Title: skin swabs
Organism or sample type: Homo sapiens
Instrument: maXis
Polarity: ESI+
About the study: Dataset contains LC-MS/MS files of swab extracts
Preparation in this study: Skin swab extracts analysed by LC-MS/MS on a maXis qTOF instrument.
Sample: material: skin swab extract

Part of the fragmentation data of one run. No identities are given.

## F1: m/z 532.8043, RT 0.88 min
strong (>30%): 225.1100 327.6757
medium (5-30%): 328.1778 244.0829 328.6805 188.1247 214.0718
weak (<5%): 206.1348 227.1104 245.0871

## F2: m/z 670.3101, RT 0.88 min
strong (>30%): 465.1852 260.0562
medium (5-30%): 335.1215 466.1863 463.1794 464.1712 388.1187 212.0440 242.2283 463.0919 463.6573 333.1324 447.2164 375.0031 242.0445 206.1448 224.0370 448.1439

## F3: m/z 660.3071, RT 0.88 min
strong (>30%): 455.1852 456.1869
medium (5-30%): 325.1192 250.0503 457.1788 437.1787 454.1866 453.1890 322.1143
weak (<5%): 249.0586 248.0602 188.1858 358.0212 465.1934 335.1089 326.1221 327.1178 305.0948

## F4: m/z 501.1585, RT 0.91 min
strong (>30%): 465.1838 296.0342 466.1899 260.0565 188.1283 242.0457
medium (5-30%): 335.1238 205.0609 298.0286 336.1310 390.1122 278.0689 202.0579 258.0404 299.2155 453.2237 182.0256 228.1213

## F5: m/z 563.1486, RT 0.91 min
strong (>30%): 465.1843 260.0571 358.0233 563.1534 278.0685 212.0361 340.0203 188.1259
medium (5-30%): 206.1482 466.1938 230.0477 555.1055 359.0432 243.0487 189.1315 301.0871 262.0614 467.1905

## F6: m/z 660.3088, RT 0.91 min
strong (>30%): 455.1844 456.1859
medium (5-30%): 454.1878 322.1087 250.0547 268.0667 325.1277 251.0521 307.1093 457.1932 324.1238 453.1956 335.1026 267.0703 206.1404 320.1186
weak (<5%): 419.1721 267.1159

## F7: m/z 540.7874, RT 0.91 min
strong (>30%): 206.1375 465.1873
medium (5-30%): 260.0554 335.1263 466.1931 207.1433 335.6691 230.0449 463.1905
weak (<5%): 242.0453 188.1302 258.0627 390.1250 333.1280 467.1914 212.0360 336.1293 205.0646

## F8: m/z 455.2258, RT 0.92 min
strong (>30%): 206.1378 435.2243
medium (5-30%): 230.0946 436.2265 228.1247 302.1525 305.1682 249.0989 212.0808 453.1869 306.0336 185.0864 303.1970 248.1011 230.0560 231.0965 289.0864
weak (<5%): 258.1610

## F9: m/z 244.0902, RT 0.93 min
strong (>30%): 225.1055
medium (5-30%): 142.7235

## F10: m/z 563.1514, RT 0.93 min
strong (>30%): 358.0331 465.1841 260.0569 261.0584 278.0714 242.0471 563.1500
medium (5-30%): 212.0340 399.0588 447.1738 372.1114 390.1151 301.0826 206.1381 230.0462 334.1321 360.1349 360.0242

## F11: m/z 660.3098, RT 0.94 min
strong (>30%): 455.1853 456.1843
medium (5-30%): 322.1125 325.1236 454.1982 457.1882 453.1933 250.0582 268.0619 326.1353 251.0577 335.1076 465.1811 437.1743
weak (<5%): 307.1129 252.0497 438.2224 452.0967

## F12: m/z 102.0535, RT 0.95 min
strong (>30%): 102.0549
medium (5-30%): 81.5202

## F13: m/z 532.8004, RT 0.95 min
strong (>30%): 225.1102 327.6774
medium (5-30%): 328.1774 244.0842 188.1272 227.1076
weak (<5%): 214.0719 329.6740 328.6836 262.0952 206.1351 329.1808 174.0795 226.1137

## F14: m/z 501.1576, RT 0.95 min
strong (>30%): 465.1927 296.0346
medium (5-30%): 188.1259 335.1242 260.0542 297.0367 228.1241 337.0792 230.0416 189.1349 170.0256 301.0811 465.2351 466.1898 212.0413 333.1238 182.0285 160.0897

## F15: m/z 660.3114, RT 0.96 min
strong (>30%): 455.1849
medium (5-30%): 456.1905 250.0544 454.1967 325.1209 453.1877 268.0649 335.0980 322.1148
weak (<5%): 291.0775 437.1689 457.1596 307.1111 334.1148 270.0620 206.1379 317.1153 210.0629

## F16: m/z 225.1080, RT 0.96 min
strong (>30%): 225.1108
medium (5-30%): 188.1293 209.0991

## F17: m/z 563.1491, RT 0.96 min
strong (>30%): 260.0580 358.0342 465.1956 464.1767 278.0657 242.0452 466.1869 335.1212 188.1249
medium (5-30%): 359.0223 301.0806 230.0444 189.1299 258.0653 243.0522 464.1172 448.2048 206.0643

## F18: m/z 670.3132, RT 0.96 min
strong (>30%): 465.1920 260.0573 447.1715 463.1940
medium (5-30%): 466.1829 335.1306 466.2100 242.0495 316.1071 317.1192 358.0309 258.0598 212.0396 153.9957 241.0282 390.1077 372.1144 388.1241

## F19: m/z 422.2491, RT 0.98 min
strong (>30%): 217.1237 206.1360 218.1230 188.1229 207.1375 320.7162
medium (5-30%): 319.6910 180.0826 359.1729 356.8266 257.1009 420.1848 264.1282 229.1096 320.6837

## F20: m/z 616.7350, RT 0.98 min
strong (>30%): 206.1381 260.0572 207.1378
medium (5-30%): 563.1492 564.1480 465.1922 389.0484 242.0399 309.0403 315.9837 519.1218 359.0195 520.1193 332.0060 152.1057 615.0813 466.1908 340.9887

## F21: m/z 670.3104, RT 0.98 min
strong (>30%): 465.1837
medium (5-30%): 260.0556 335.1208 466.1935 205.0613 242.0426 436.0738 467.2160 337.1117 212.0387 228.0483 336.1268 336.1560 183.9654 586.3453 462.0009 447.1739 462.7985

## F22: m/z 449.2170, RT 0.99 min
strong (>30%): 244.0939 245.0949
medium (5-30%): 246.0885 244.1369 245.1844 245.0528 342.0736 206.1307

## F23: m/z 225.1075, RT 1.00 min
strong (>30%): 186.0773 160.0374 194.0910 188.1247 114.9584 169.0113 133.0839 209.0974
medium (5-30%): 196.2307

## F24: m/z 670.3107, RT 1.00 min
strong (>30%): 465.1870
medium (5-30%): 260.0572 390.1164 466.1888 335.1187 242.0481 258.0663 342.0718 278.0466 256.0584 261.0544 202.0599 278.0695 467.1942 335.1719 464.1619 436.2239 317.1273

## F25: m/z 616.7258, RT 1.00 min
strong (>30%): 206.1381
medium (5-30%): 465.1823 188.1259 359.0240 314.9823 563.1522 389.0489 312.9642 331.0499 391.0368 278.0751 311.8672 314.1038 259.0450 260.0494 413.9349 224.9180 242.0432

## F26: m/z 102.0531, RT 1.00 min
strong (>30%): 102.0555
medium (5-30%): 79.0181

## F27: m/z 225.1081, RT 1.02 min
strong (>30%): 225.1108 209.0984
medium (5-30%): 97.0660 214.0843 188.1269 206.1291 215.0668
weak (<5%): 189.1272

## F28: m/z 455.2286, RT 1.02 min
strong (>30%): 435.2282 206.1372 436.2271 230.0928
medium (5-30%): 305.1637 249.0826 207.1421 172.0585 302.1190 321.1179 361.1614 204.0987 268.0647 306.1731 228.1179 437.2285 250.1003 322.1097

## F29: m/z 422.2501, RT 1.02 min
strong (>30%): 217.1196 218.1260 206.1438
medium (5-30%): 319.6880 208.1148 166.0903 228.1096 328.1618 303.1686 221.0659 200.0926 207.1388 311.1368 303.1111 309.8249 360.1841 233.0408 359.1847

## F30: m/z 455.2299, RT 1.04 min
strong (>30%): 435.2220 322.1194 206.1319
medium (5-30%): 325.1287 251.0539 188.1228 268.0561 436.2396 274.0965 248.1033 305.1628 248.0793 249.0819 189.1294 230.1044 220.0444 323.1151 250.0526

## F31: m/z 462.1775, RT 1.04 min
strong (>30%): 334.1168 389.1067 335.1183 462.1796 260.0546 460.1862 188.1244 206.1391 259.0505 230.0451 286.0940 211.0737
medium (5-30%): 446.1810 344.1021 186.9937 331.1286 241.0343 316.1182

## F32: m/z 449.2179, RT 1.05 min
strong (>30%): 244.0906
medium (5-30%): 245.1027 339.6685 226.0479 449.2220 212.0399 241.0253 132.0957 246.0887 244.1337 246.1218 111.0543

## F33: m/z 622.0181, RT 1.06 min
strong (>30%): 622.0266
medium (5-30%): 206.1392 312.9455 418.0953 475.9966 477.9885 269.9410 455.9736 212.9113 226.9871 297.9886 518.2620 457.9843 335.1293 310.0126 230.9109 460.9755 471.1584

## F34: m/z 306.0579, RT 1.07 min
strong (>30%): 260.0518 212.0378 230.0459 278.0760 199.0253
medium (5-30%): 172.0036 245.0175 191.9995 247.0703 123.1167 206.1388 215.0244 182.0034 148.0055 184.0331 215.0545 259.0473 202.0177

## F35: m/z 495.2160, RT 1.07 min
strong (>30%): 290.0873 449.2091 214.0719 331.1156 374.1455 244.0845 495.2124
medium (5-30%): 450.2100 262.0972 463.2108 285.1163 288.0720 186.0802 232.0766 226.0722 142.0163 280.1054 451.2361

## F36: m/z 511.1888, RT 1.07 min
strong (>30%): 465.1852 260.0636
medium (5-30%): 242.0477 467.1941 466.1995 463.1908 230.0427 278.0648 345.1192 306.0586 335.1174 448.1787 390.1258 184.0051 335.1406 132.1057 202.0453 228.1156

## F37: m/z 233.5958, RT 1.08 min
strong (>30%): 230.0515 181.9975 206.1350 188.1285 170.1231 189.1241 189.1518 124.0752 212.0258 129.9918 172.0061
medium (5-30%): 165.0194 182.0298 213.0287 212.0483 100.9634

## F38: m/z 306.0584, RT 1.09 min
strong (>30%): 260.0560 230.0476 212.0305 278.0647 261.0603 258.0338 220.0706
medium (5-30%): 242.0497 172.0016 213.0289 260.2525 231.0473 253.0617 175.9996 277.0657 301.0742 184.0089 230.9739

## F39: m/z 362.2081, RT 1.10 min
strong (>30%): 228.1216
medium (5-30%): 157.0833 158.0834 342.0357 226.0245 318.0076 319.3922

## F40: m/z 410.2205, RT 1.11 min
strong (>30%): 206.1366
medium (5-30%): 207.1382 188.1266
weak (<5%): 146.0533 349.1212 390.0995 370.1743 228.1177 205.0999 188.0765

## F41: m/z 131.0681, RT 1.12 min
strong (>30%): 131.0673 113.9635
medium (5-30%): 113.0616

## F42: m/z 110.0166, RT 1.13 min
strong (>30%): 110.0200 87.0006
medium (5-30%): 77.9973 98.8938 99.1288 90.0073

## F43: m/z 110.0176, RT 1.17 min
strong (>30%): 98.5124
medium (5-30%): 89.5077
weak (<5%): 98.5662

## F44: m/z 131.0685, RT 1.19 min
strong (>30%): 131.0722 113.0597
medium (5-30%): 113.9588

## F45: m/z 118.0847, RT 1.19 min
strong (>30%): 118.0844
medium (5-30%): 99.9442 101.0587

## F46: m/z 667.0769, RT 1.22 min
strong (>30%): 622.0322
medium (5-30%): 623.0234 540.0151 228.1217 495.4903 289.9392 621.9529 413.9630 503.0338 269.9293 464.0027
weak (<5%): 274.9247 414.9716 629.9221 455.9779 464.1444

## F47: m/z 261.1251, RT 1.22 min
strong (>30%): 242.0967 245.0904

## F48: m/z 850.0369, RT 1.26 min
strong (>30%): 807.9825 228.1219 583.9767
medium (5-30%): 810.0081 809.0130 595.8957 214.0839 206.1369 565.9579 400.9429 205.0893 429.0612 839.9338 650.9998 266.9996 431.9802 401.8231 543.9622

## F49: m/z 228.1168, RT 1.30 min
strong (>30%): 183.1085 118.0861 122.0960 134.0322 187.9587 154.9836 191.0671 139.1074
medium (5-30%): 210.1081 199.0330 128.9497 145.9293 113.9583

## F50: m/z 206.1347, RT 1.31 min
strong (>30%): 206.1370 188.0693
medium (5-30%): 146.0591 189.0715 188.1267 170.1156
weak (<5%): 144.0803 170.0581 102.0544 76.0757 159.0877 143.0731 190.0723 160.0908

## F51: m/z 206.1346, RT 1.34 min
strong (>30%): 206.1368 188.0691
medium (5-30%): 146.0587 189.0733 188.1275 170.1163 159.0889
weak (<5%): 102.0549 76.0744 144.0790 170.0603 147.0628 103.0766 118.0642

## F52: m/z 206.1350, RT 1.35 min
strong (>30%): 188.0692 206.1374
medium (5-30%): 146.0592 188.1259 189.0714 170.1171 170.0583
weak (<5%): 159.0929 144.0804 118.0649 102.0542 147.0613 160.0924

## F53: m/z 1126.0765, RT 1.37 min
strong (>30%): 205.0970 922.0221 188.0700
medium (5-30%): 228.1194 206.0961 737.1826 1012.9413 560.8950 991.4603 206.1401 1014.9820 1039.5044 870.4404 404.8144 937.7722 943.1060 647.2874 1017.1509

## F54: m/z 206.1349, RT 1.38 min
strong (>30%): 188.0697 206.1381
medium (5-30%): 146.0592 189.0726 188.1302 144.0792
weak (<5%): 76.0750 102.0542 170.1179 170.0590 118.0645 159.0905 147.0603

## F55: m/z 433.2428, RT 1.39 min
strong (>30%): 228.1186
medium (5-30%): 205.0976 229.1204 296.0763 275.0203 188.1242 312.0319 227.0536 230.1189
weak (<5%): 373.0167 281.7923

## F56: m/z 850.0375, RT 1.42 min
strong (>30%): 808.0012 850.0493
medium (5-30%): 229.1261 809.0184 226.1157 499.1453 731.4656 790.3708 671.8589 401.0048 227.0735 514.9703 348.9669 402.1143 477.0423 715.1559 214.8883 227.9350

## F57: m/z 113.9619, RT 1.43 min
strong (>30%): 113.9631 85.0992 90.9436 95.0101

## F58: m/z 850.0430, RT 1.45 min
strong (>30%): 807.9978
medium (5-30%): 449.8777 228.1218 207.1449 411.9550 808.1028 188.0617 809.0206 391.9435 312.8089 265.0150 236.9561 452.9333 655.9567 229.1250 661.9881 608.2149 379.0161

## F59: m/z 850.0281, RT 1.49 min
strong (>30%): 807.9988
medium (5-30%): 809.0255 321.0535 745.8032 175.9935 471.9595 526.9150 228.1123 808.9904 613.8662 755.0289 206.1341 303.1105 785.9237 675.9736 815.8513 563.9811 483.0758

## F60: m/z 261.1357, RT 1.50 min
strong (>30%): 132.1003 245.0908 243.1323 197.1095 183.9063 218.9945 103.0567 198.1423 198.1122
medium (5-30%): 161.0976
